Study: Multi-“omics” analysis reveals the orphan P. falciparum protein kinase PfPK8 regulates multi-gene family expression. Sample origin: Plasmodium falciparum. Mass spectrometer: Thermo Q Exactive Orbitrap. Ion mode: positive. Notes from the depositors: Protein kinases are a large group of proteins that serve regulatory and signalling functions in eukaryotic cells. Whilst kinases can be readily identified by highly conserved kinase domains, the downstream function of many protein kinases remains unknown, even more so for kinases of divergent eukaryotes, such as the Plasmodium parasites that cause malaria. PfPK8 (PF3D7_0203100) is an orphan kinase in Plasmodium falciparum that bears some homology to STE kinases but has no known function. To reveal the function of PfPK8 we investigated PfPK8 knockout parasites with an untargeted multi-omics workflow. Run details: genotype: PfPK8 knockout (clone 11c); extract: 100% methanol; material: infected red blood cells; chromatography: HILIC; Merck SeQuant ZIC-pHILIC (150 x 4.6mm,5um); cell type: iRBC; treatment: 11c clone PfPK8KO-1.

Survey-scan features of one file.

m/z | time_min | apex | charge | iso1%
521.902 | 15.61 | 1.6e5 | - | -
419.315 | 15.61 | 1.3e5 | - | -
116.011 | 15.63 | 1.0e6 | - | -
152.055 | 15.63 | 8.2e5 | - | -
144.138 | 15.63 | 4.4e5 | - | -
262.104 | 15.63 | 3.7e5 | - | -
250.118 | 15.63 | 3.1e5 | - | -
294.938 | 15.63 | 3.0e5 | - | -
204.027 | 15.63 | 2.9e5 | - | -
336.099 | 15.63 | 2.8e5 | - | -
424.114 | 15.63 | 2.5e5 | - | -
392.915 | 15.63 | 2.4e5 | - | -
130.966 | 15.63 | 1.9e5 | - | -
163.075 | 15.63 | 1.4e5 | - | -
490.892 | 15.63 | 1.3e5 | - | -
409.942 | 15.63 | 1.3e5 | - | -
88.039 | 15.64 | 3.3e5 | - | -
111.044 | 15.64 | 2.5e5 | - | -
340.315 | 15.64 | 2.3e5 | - | -
114.055 | 15.64 | 1.8e5 | - | -
452.360 | 15.64 | 1.4e5 | - | -
459.902 | 15.66 | 4.2e5 | - | -
340.203 | 15.66 | 2.3e5 | - | -
465.078 | 15.66 | 1.8e5 | - | -
358.234 | 15.66 | 1.3e5 | - | -
460.091 | 15.67 | 6.7e5 | 1 | 15
502.945 | 15.67 | 2.4e5 | - | -
106.042 | 15.69 | 2.8e5 | - | -
106.057 | 15.71 | 3.3e5 | - | -
100.112 | 15.71 | 2.3e5 | - | -
243.026 | 15.71 | 1.6e5 | - | -
337.981 | 15.71 | 1.3e5 | - | -
362.156 | 15.72 | 2.3e5 | - | -
240.003 | 15.72 | 2.1e5 | - | -
190.107 | 15.72 | 1.4e5 | - | -
241.155 | 15.72 | 1.3e5 | - | -
475.204 | 15.74 | 4.0e5 | - | -
478.999 | 15.74 | 2.2e5 | - | -
601.111 | 15.74 | 1.7e5 | - | -
120.065 | 15.74 | 1.2e5 | - | -
309.129 | 15.75 | 6.6e5 | 1 | 13
815.972 | 15.75 | 1.9e5 | - | -
366.079 | 15.75 | 1.7e5 | - | -
913.949 | 15.75 | 1.4e5 | - | -
410.122 | 15.75 | 1.3e5 | - | -
122.096 | 15.77 | 2.7e5 | - | -
310.086 | 15.77 | 1.7e5 | - | -
453.275 | 15.77 | 1.3e5 | - | -
620.018 | 15.79 | 3.4e5 | - | -
859.014 | 15.79 | 3.3e5 | - | -
142.017 | 15.79 | 2.2e5 | - | -
423.118 | 15.79 | 1.7e5 | - | -
816.702 | 15.79 | 1.2e5 | - | -
565.083 | 15.80 | 1.0e6 | 1 | 14
176.103 | 15.80 | 5.4e5 | - | -
522.041 | 15.80 | 4.1e5 | - | -
142.038 | 15.80 | 3.9e5 | - | -
804.079 | 15.80 | 3.1e5 | - | -
353.115 | 15.80 | 2.0e5 | - | -
156.089 | 15.80 | 1.9e5 | - | -
761.038 | 15.82 | 5.3e5 | 1 | 10
663.060 | 15.82 | 5.2e5 | - | -
142.012 | 15.82 | 3.1e5 | - | -
542.221 | 15.82 | 3.1e5 | 1 | 29
706.103 | 15.82 | 2.9e5 | - | -
902.056 | 15.82 | 2.8e5 | - | -
956.991 | 15.82 | 2.5e5 | - | -
248.160 | 15.82 | 2.5e5 | - | -
717.995 | 15.82 | 1.9e5 | - | -
159.076 | 15.82 | 1.8e5 | - | -
1000.034 | 15.82 | 1.6e5 | - | -
1098.006 | 15.82 | 1.6e5 | - | -
156.061 | 15.82 | 1.5e5 | - | -
325.092 | 15.82 | 1.3e5 | - | -
171.101 | 15.83 | 4.7e5 | 2 | 15
381.022 | 15.83 | 2.8e5 | - | -
239.106 | 15.83 | 2.0e5 | - | -
213.160 | 15.83 | 1.5e5 | - | -
348.140 | 15.85 | 1.4e6 | 1 | 18
341.193 | 15.85 | 4.2e5 | 1 | 26
446.047 | 15.85 | 2.3e5 | - | -
398.214 | 15.85 | 1.4e5 | - | -
362.131 | 15.87 | 3.4e5 | - | -
305.028 | 15.88 | 5.4e5 | - | -
336.140 | 15.88 | 3.3e5 | - | -
335.075 | 15.88 | 2.4e5 | - | -
489.160 | 15.88 | 1.6e5 | - | -
422.979 | 15.88 | 1.3e5 | - | -
164.008 | 15.90 | 5.0e5 | - | -
424.194 | 15.91 | 3.0e5 | 1 | 23
334.125 | 15.91 | 1.8e5 | - | -
253.092 | 15.93 | 1.7e5 | - | -
179.982 | 15.93 | 1.3e5 | - | -
708.082 | 15.94 | 9.8e5 | 1 | 22
288.129 | 15.94 | 4.6e5 | - | -
432.067 | 15.94 | 4.5e5 | 1 | 8
849.100 | 15.94 | 3.9e5 | 1 | 26
116.011 | 15.94 | 2.5e5 | - | -
402.056 | 15.94 | 2.5e5 | - | -
120.966 | 15.94 | 1.7e5 | - | -
